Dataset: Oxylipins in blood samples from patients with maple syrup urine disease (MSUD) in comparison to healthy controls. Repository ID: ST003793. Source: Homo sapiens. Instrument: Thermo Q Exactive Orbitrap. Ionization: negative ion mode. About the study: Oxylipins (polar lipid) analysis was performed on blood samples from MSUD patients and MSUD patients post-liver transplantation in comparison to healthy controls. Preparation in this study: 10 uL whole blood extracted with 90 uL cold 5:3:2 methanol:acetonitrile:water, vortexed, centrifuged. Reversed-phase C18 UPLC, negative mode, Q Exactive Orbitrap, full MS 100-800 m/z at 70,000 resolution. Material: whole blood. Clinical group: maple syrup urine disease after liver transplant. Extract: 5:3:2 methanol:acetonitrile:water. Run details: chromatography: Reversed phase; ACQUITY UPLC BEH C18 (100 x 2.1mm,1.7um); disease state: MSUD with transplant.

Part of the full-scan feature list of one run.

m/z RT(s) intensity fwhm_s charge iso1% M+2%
158.035 25 1.2e5 14 - - -
165.041 25 1.2e5 15 - - -
172.051 25 1.1e5 14 - - -
245.104 25 1.1e5 35 - - -
126.018 25 1.1e5 12 - - -
139.061 25 1.1e5 18 - - -
176.057 25 1.0e5 12 - - -
235.084 25 9.7e4 13 - - -
184.062 25 9.4e4 14 - - -
183.067 25 8.9e4 13 - - -
258.100 25 8.7e4 10 - - -
213.078 25 8.6e4 10 - - -
248.115 25 8.5e4 23 - - -
243.100 25 8.2e4 12 - - -
186.067 25 7.8e4 11 - - -
171.040 25 7.6e4 7 - - -
101.034 25 7.6e4 25 - - -
212.067 25 7.6e4 9 - - -
200.057 25 7.5e4 9 - - -
275.115 25 7.4e4 12 - - -
126.038 25 7.4e4 11 - - -
290.126 25 7.4e4 12 - - -
189.041 25 7.4e4 9 - - -
261.100 25 7.3e4 11 - - -
131.043 25 7.0e4 12 - - -
174.066 25 2.7e5 23 - - -
170.056 25 1.7e5 14 - - -
228.089 25 1.6e5 16 - - -
230.104 25 1.3e5 25 - - -
188.057 25 1.2e5 13 - - -
107.037 25 1.2e5 16 - - -
218.068 25 1.2e5 12 - - -
234.099 25 1.1e5 13 - - -
173.056 25 1.0e5 14 - - -
200.067 25 8.1e4 11 - - -
185.056 25 8.0e4 13 - - -
124.014 25 7.8e4 11 - - -
217.083 25 7.6e4 11 - - -
112.003 25 7.3e4 11 - - -
233.068 25 7.0e4 6 - - -
147.030 26 9.3e4 15 - - -
146.054 26 7.6e4 12 - - -
259.095 26 6.8e4 6 - - -
133.051 26 4.9e5 20 - - -
159.040 26 9.2e4 10 - - -
135.038 26 8.2e4 12 - - -
212.094 26 7.7e4 13 - - -
197.067 26 7.4e4 10 - - -
164.057 26 6.7e4 8 - - -
226.083 27 9.3e4 14 - - -
115.014 27 8.6e4 19 - - -
123.066 27 6.8e4 20 - - -
230.068 27 7.8e4 9 - - -
233.104 30 2.1e5 31 - - -
294.954 31 1.5e5 2 - - -
136.939 31 4.9e5 4 - - -
156.998 31 3.7e5 4 - - -
232.922 31 3.5e5 3 - - -
203.004 31 3.1e5 5 - - -
171.014 31 2.4e5 5 - - -
210.949 31 1.6e5 4 - - -
208.960 31 1.4e5 4 - - -
142.982 31 1.4e5 4 - - -
230.909 31 1.0e5 3 - - -
103.014 31 8.4e4 13 - - -
332.927 31 3.6e5 4 - - -
306.910 31 3.2e5 4 - - -
210.940 31 2.9e5 4 - - -
155.978 31 2.3e5 5 - - -
220.971 31 1.6e5 5 - - -
201.984 31 1.4e5 4 - - -
275.906 31 1.1e5 3 - - -
122.951 31 1.1e5 4 - - -
346.904 31 1.0e5 2 - - -
188.988 31 8.5e4 1 - - -
270.980 32 2.5e5 4 - - -
284.995 32 1.5e5 3 - - -
400.902 32 1.4e5 3 - - -
208.952 32 1.4e5 5 - - -
139.983 32 1.2e5 4 - - -
378.907 32 1.2e5 3 - - -
408.934 32 1.1e5 2 - - -
331.001 32 1.0e5 3 - - -
206.955 32 2.9e5 5 - - -
322.942 32 2.7e5 4 1 37 38
376.910 32 1.6e5 3 - - -
540.915 32 1.3e5 1 - - -
254.899 32 1.1e5 3 - - -
384.961 32 1.1e5 3 - - -
229.020 32 1.0e5 3 - - -
297.878 32 1.0e5 4 - - -
364.901 32 9.8e4 3 - - -
320.936 32 3.0e5 4 - - -
217.020 32 2.6e5 5 - - -
322.933 32 1.7e5 4 - - -
278.925 32 1.6e5 3 - - -
421.888 32 1.5e5 3 - - -
316.986 32 1.4e5 4 - - -
116.985 32 1.3e5 4 - - -
294.902 32 1.2e5 3 - - -
616.900 32 9.9e4 2 - - -
200.005 32 9.8e4 2 - - -
472.925 33 4.8e5 4 - - -
358.945 33 4.4e5 4 - - -
307.907 33 4.2e5 5 - - -
392.897 33 2.1e5 3 - - -
332.963 33 1.7e5 4 - - -
286.922 33 1.3e5 4 - - -
252.901 33 1.3e5 3 - - -
504.915 33 1.3e5 3 - - -
436.867 33 1.2e5 3 - - -
615.901 33 1.0e5 3 - - -
377.911 33 1.0e5 2 - - -
450.894 33 9.9e4 3 - - -
287.970 33 9.5e4 4 - - -
243.980 33 8.5e4 3 - - -
309.904 33 8.3e4 3 - - -
474.922 33 3.3e5 3 1 47 -
618.861 33 3.1e5 3 1 54 63
417.928 33 2.1e5 3 - - -
305.918 33 1.8e5 3 - - -
506.876 33 1.7e5 3 - - -
374.922 33 1.6e5 3 - - -
614.900 33 1.5e5 3 - - -
401.950 33 1.4e5 3 - - -
744.859 33 1.3e5 2 - - -
176.951 33 1.2e5 5 - - -
231.089 33 1.1e5 2 - - -
346.979 33 1.1e5 3 - - -
242.105 33 9.2e4 16 - - -
274.131 33 8.8e4 32 - - -
234.125 33 8.5e4 7 - - -
488.903 33 5.6e5 3 1 43 39
501.921 33 5.0e5 3 - - -
548.853 33 4.1e5 3 - - -
473.926 33 3.1e5 3 - - -
408.874 33 3.1e5 4 1 40 28
630.878 33 2.8e5 3 1 63 61
602.883 33 2.7e5 3 1 60 63
260.942 33 2.6e5 4 - - -
303.947 33 2.1e5 4 - - -
520.892 33 1.8e5 3 - - -
760.836 33 1.7e5 2 1 76 -
424.851 33 1.7e5 3 - - -
776.813 33 1.6e5 2 - - -
437.866 33 1.5e5 3 - - -
634.838 33 1.3e5 2 - - -
536.868 33 1.2e5 3 - - -
746.859 33 1.2e5 2 - - -
745.861 33 1.2e5 2 - - -
256.964 33 1.1e5 3 - - -
400.938 33 1.1e5 2 - - -
438.864 33 1.1e5 2 - - -
253.965 33 9.5e4 2 - - -
502.918 34 4.9e5 4 1 39 -
434.872 34 4.0e5 3 - - -
292.930 34 3.5e5 4 - - -
504.880 34 3.0e5 3 - - -
646.856 34 2.3e5 2 1 64 50
232.998 34 2.3e5 6 - - -
422.887 34 2.0e5 3 - - -
336.914 34 2.0e5 4 - - -
360.942 34 2.0e5 4 - - -
522.854 34 1.8e5 3 - - -
359.946 34 1.7e5 3 - - -
310.871 34 1.6e5 3 - - -
662.833 34 1.6e5 2 - - -
269.960 34 1.2e5 3 - - -
550.849 34 1.0e5 3 - - -
217.962 34 1.0e5 5 - - -
278.908 34 5.1e5 4 - - -
406.910 34 2.6e5 3 - - -
234.935 34 2.2e5 4 - - -
308.907 34 2.2e5 4 - - -
102.987 34 2.2e5 5 - - -
266.925 34 1.9e5 4 - - -
236.932 34 1.7e5 4 - - -
216.969 34 1.3e5 3 - - -
334.952 34 1.3e5 3 - - -
173.030 34 1.1e5 4 - - -
189.007 34 1.1e5 4 - - -
286.975 34 9.9e4 3 - - -
315.965 34 9.1e4 2 - - -
150.953 34 7.5e4 2 - - -
276.954 34 6.0e5 4 - - -
426.932 34 4.2e5 4 1 31 37
118.965 34 4.0e5 5 - - -
178.948 34 4.0e5 5 - - -
600.863 34 3.9e5 3 - - -
556.892 34 3.7e5 3 1 44 -
584.885 34 2.9e5 3 1 53 -
373.059 34 2.6e5 1 - - -
616.840 34 2.4e5 1 - - -
476.861 34 1.0e5 3 - - -
554.867 35 5.9e5 1 - - -
259.079 35 5.6e5 2 - - -
538.891 35 5.2e5 1 - - -
245.063 35 4.9e5 2 - - -
372.900 35 4.6e5 2 - - -
454.927 35 3.2e5 4 - - -
222.037 35 2.5e5 2 - - -
442.909 35 1.7e5 1 - - -
622.853 35 4.3e5 1 - - -
232.922 35 4.2e5 2 - - -
476.922 35 3.4e5 1 - - -
638.829 35 2.9e5 1 - - -
327.066 35 2.5e5 1 - - -
524.847 35 5.9e5 1 - - -
145.097 35 5.0e5 2 - - -
312.925 35 4.7e5 1 - - -
258.918 35 3.6e5 1 - - -
213.085 35 3.1e5 1 - - -
199.069 35 2.9e5 1 - - -
416.884 36 6.2e5 1 - - -
364.870 36 4.9e5 1 - - -
222.049 36 3.8e5 2 - - -
238.932 36 5.7e5 2 - - -
322.893 36 4.5e5 1 - - -
218.934 36 3.8e5 2 - - -
368.886 36 3.5e5 2 - - -
284.925 36 3.1e5 1 - - -
300.899 36 2.7e5 2 - - -
370.884 36 2.2e5 2 - - -
130.956 36 2.2e5 2 - - -
352.912 36 2.2e5 1 - - -
270.880 36 4.6e5 2 - - -
330.836 36 4.2e5 4 - - -
120.954 36 4.1e5 4 - - -
170.943 36 3.9e5 5 - - -
354.841 36 2.9e5 1 - - -
314.862 36 2.9e5 3 - - -
186.917 36 2.8e5 4 - - -
256.903 36 2.5e5 2 - - -
412.800 36 2.3e5 1 - - -
270.992 36 2.0e5 2 - - -
328.839 37 5.7e5 3 - - -
246.874 37 4.1e5 5 - - -
344.812 37 3.1e5 3 - - -
318.512 37 3.0e5 2 - - -
228.903 37 3.0e5 4 - - -
213.049 37 2.4e5 4 - - -
244.877 37 5.8e5 4 - - -
143.034 37 5.6e5 7 - - -
260.851 37 5.5e5 5 - - -
180.059 37 5.2e5 7 - - -
444.933 37 5.0e5 3 - - -
304.833 37 4.3e5 5 - - -
408.852 37 3.8e5 3 - - -
369.000 37 3.7e5 2 - - -
246.941 37 3.3e5 2 - - -
346.810 37 3.1e5 3 - - -
164.071 37 2.5e5 8 - - -
212.020 37 2.5e5 7 - - -
172.027 37 2.3e5 2 - - -
482.784 37 2.3e5 2 - - -
276.825 37 2.3e5 4 - - -
211.001 37 2.1e5 2 - - -
380.016 37 2.0e5 1 - - -
404.768 37 2.0e5 4 - - -
428.960 37 1.7e5 2 - - -
386.797 37 1.7e5 3 - - -
212.059 37 1.6e5 1 - - -
434.904 37 5.5e5 4 - - -
308.916 37 5.0e5 3 - - -
382.849 37 3.5e5 4 - - -
450.878 37 3.3e5 3 - - -
606.075 37 3.2e5 2 - - -
392.878 37 2.8e5 3 - - -
742.069 37 2.7e5 2 - - -
418.930 37 2.6e5 3 - - -
176.935 37 2.6e5 2 - - -
460.907 37 2.6e5 2 - - -
332.928 37 2.4e5 2 - - -
442.017 37 2.4e5 2 - - -
402.771 37 2.3e5 3 - - -
687.055 37 2.3e5 2 - - -
488.729 37 2.1e5 2 - - -
474.753 37 1.8e5 2 - - -
671.084 38 5.6e5 3 - - -
370.896 38 5.6e5 3 - - -
354.062 38 4.7e5 3 - - -
386.870 38 3.6e5 3 - - -
456.782 38 2.5e5 4 - - -
241.012 38 2.0e5 2 - - -
247.093 38 6.2e5 4 - - -
398.823 38 6.0e5 3 - - -
356.993 38 5.8e5 3 - - -
520.868 38 4.6e5 4 - - -
643.113 38 3.9e5 2 - - -
681.069 38 3.7e5 2 - - -
164.947 38 3.3e5 3 - - -
190.038 38 3.3e5 6 - - -
414.797 38 3.3e5 4 - - -
448.005 38 3.1e5 3 - - -
400.820 38 2.9e5 4 - - -
538.840 38 2.9e5 3 - - -
463.978 38 2.8e5 2 - - -
304.906 38 2.8e5 2 - - -
250.833 38 2.6e5 3 - - -
506.892 38 2.6e5 3 - - -
665.096 38 2.6e5 2 - - -
655.110 38 2.5e5 2 - - -
670.732 38 2.4e5 2 - - -
436.901 38 2.4e5 3 - - -
627.139 38 2.4e5 1 - - -
709.038 38 2.3e5 2 - - -
354.922 38 2.3e5 2 - - -
170.892 38 2.1e5 2 - - -
278.822 38 2.0e5 3 - - -
203.103 38 1.7e5 2 - - -
388.996 38 6.1e5 4 - - -
172.985 38 5.2e5 5 - - -
393.006 38 5.2e5 4 - - -
430.962 38 4.6e5 4 - - -
522.866 38 4.6e5 4 - - -
404.951 38 4.5e5 4 - - -
262.848 38 4.5e5 4 - - -
466.939 38 4.5e5 4 - - -
558.843 38 4.4e5 4 - - -
442.926 38 4.4e5 5 - - -
164.956 38 4.2e5 5 - - -
468.936 38 3.6e5 4 - - -
654.757 38 3.6e5 4 - - -
464.908 38 3.5e5 2 - - -
448.933 38 3.5e5 4 - - -
462.928 38 3.2e5 4 - - -
275.018 38 3.1e5 3 - - -
542.870 38 3.1e5 4 - - -
516.859 38 3.1e5 4 - - -
371.024 38 3.1e5 3 - - -
472.755 38 3.0e5 4 - - -
536.842 38 2.8e5 3 - - -
338.778 38 2.8e5 5 - - -
596.798 38 2.8e5 4 - - -
213.017 38 2.7e5 3 - - -
145.037 38 2.7e5 2 - - -
578.828 38 2.4e5 3 - - -
638.784 38 2.3e5 2 - - -
209.066 38 2.3e5 4 - - -
560.841 38 2.2e5 3 - - -
549.168 38 2.2e5 3 - - -
390.975 38 2.1e5 2 - - -
217.012 38 2.1e5 2 - - -
180.921 38 2.0e5 2 - - -
466.810 38 2.0e5 3 - - -
390.954 38 2.0e5 1 - - -
374.979 38 1.9e5 2 - - -
187.072 38 1.8e5 2 - - -
527.971 38 1.8e5 2 - - -
357.030 39 4.6e5 4 - - -
504.895 39 4.0e5 4 - - -
580.825 39 3.6e5 4 - - -
514.861 39 3.5e5 3 - - -
180.930 39 3.1e5 5 - - -
406.996 39 2.9e5 9 - - -
540.872 39 2.7e5 3 - - -
154.918 39 2.5e5 3 - - -
387.115 39 2.5e5 3 - - -
216.070 39 2.2e5 2 - - -
170.832 39 1.9e5 2 - - -
252.830 39 1.9e5 2 - - -
564.850 39 1.8e5 2 - - -
449.000 39 3.4e5 3 - - -
287.052 39 3.1e5 11 - - -
336.781 39 5.8e5 5 - - -
104.034 39 3.6e5 8 - - -
322.804 39 2.8e5 5 - - -
410.713 39 2.7e5 4 - - -
220.871 39 2.5e5 5 - - -
266.817 39 2.3e5 4 - - -
268.813 39 2.2e5 4 - - -
181.071 40 5.2e5 6 - - -
334.784 40 4.7e5 5 - - -
218.994 40 4.5e5 6 - - -
237.049 40 2.7e5 7 - - -
378.765 40 2.4e5 5 - - -
252.840 40 2.4e5 3 - - -
470.669 40 2.2e5 3 - - -
266.796 40 5.6e5 4 - - -
154.897 40 4.9e5 7 - - -
460.930 40 4.8e5 5 - - -
172.898 40 4.3e5 10 - - -
476.905 40 4.0e5 4 - - -
458.929 40 3.7e5 5 - - -
161.993 40 3.5e5 5 - - -
250.843 40 3.5e5 5 - - -
242.923 40 3.2e5 5 - - -
572.820 40 2.8e5 3 - - -
218.874 40 2.7e5 5 - - -
162.912 40 2.7e5 6 - - -
211.970 40 2.0e5 6 - - -
194.860 40 1.9e5 3 - - -
284.099 40 1.8e5 4 - - -
226.949 40 5.7e5 6 - - -
296.801 40 4.8e5 5 - - -
400.684 40 4.2e5 4 - - -
394.739 40 3.9e5 4 - - -
556.845 40 3.9e5 4 - - -
168.027 40 3.7e5 7 - - -
426.981 40 3.7e5 6 - - -
